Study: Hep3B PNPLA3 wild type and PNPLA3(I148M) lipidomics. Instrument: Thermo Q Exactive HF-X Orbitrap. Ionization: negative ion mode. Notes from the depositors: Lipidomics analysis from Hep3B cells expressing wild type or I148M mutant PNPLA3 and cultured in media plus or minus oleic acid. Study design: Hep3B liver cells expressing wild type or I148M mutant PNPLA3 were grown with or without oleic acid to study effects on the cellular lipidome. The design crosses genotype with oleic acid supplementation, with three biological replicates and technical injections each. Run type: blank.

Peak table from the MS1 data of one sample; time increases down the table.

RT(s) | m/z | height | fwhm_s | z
1456 | 691.6980 | 3.5e4 | 29 | -
1456 | 714.8445 | 3.2e4 | 26 | -
1456 | 364.8800 | 3.0e4 | 34 | -
1456 | 782.8329 | 2.9e4 | 8 | -
1456 | 598.5507 | 2.8e4 | 12 | -
1456 | 810.9106 | 2.7e4 | 8 | -
1456 | 752.7206 | 2.6e4 | 6 | -
1456 | 376.9038 | 2.4e4 | 6 | -
1456 | 650.8675 | 2.2e4 | 7 | -
1457 | 326.9745 | 2.7e4 | 11 | -
1457 | 506.9822 | 2.7e4 | 11 | -
1459 | 386.9399 | 2.8e4 | 8 | -
1459 | 215.1286 | 2.6e4 | 7 | -
1460 | 260.0358 | 2.9e4 | 27 | -
1460 | 207.0885 | 2.3e4 | 8 | -
1460 | 503.8818 | 2.3e4 | 4 | -
1461 | 585.5346 | 3.7e4 | 52 | -
1461 | 678.6845 | 3.0e4 | 7 | -
1461 | 302.8274 | 2.6e4 | 11 | -
1461 | 464.3387 | 2.1e4 | 5 | -
1462 | 327.2907 | 2.3e4 | 6 | -
1463 | 664.6698 | 2.7e4 | 8 | -
1463 | 526.4745 | 2.7e4 | 14 | -
1463 | 563.4657 | 2.4e4 | 11 | -
1463 | 535.4353 | 2.3e4 | 7 | -
1464 | 407.1690 | 3.7e4 | 105 | -
1464 | 297.1622 | 3.4e4 | 37 | -
1464 | 313.2386 | 2.6e4 | 18 | -
1464 | 546.9265 | 2.6e4 | 4 | -
1464 | 535.5095 | 2.1e4 | 6 | -
1464 | 796.5916 | 3.0e4 | 42 | -
1465 | 439.8884 | 3.3e4 | 25 | -
1465 | 302.8325 | 3.2e4 | 13 | -
1466 | 229.1444 | 3.5e4 | 37 | -
1466 | 556.8797 | 1.8e4 | 13 | -
1467 | 705.7136 | 3.0e4 | 14 | -
1467 | 701.6163 | 2.9e4 | 20 | -
1467 | 581.1390 | 2.8e4 | 7 | -
1467 | 613.5663 | 2.8e4 | 30 | -
1467 | 245.9007 | 2.8e4 | 11 | -
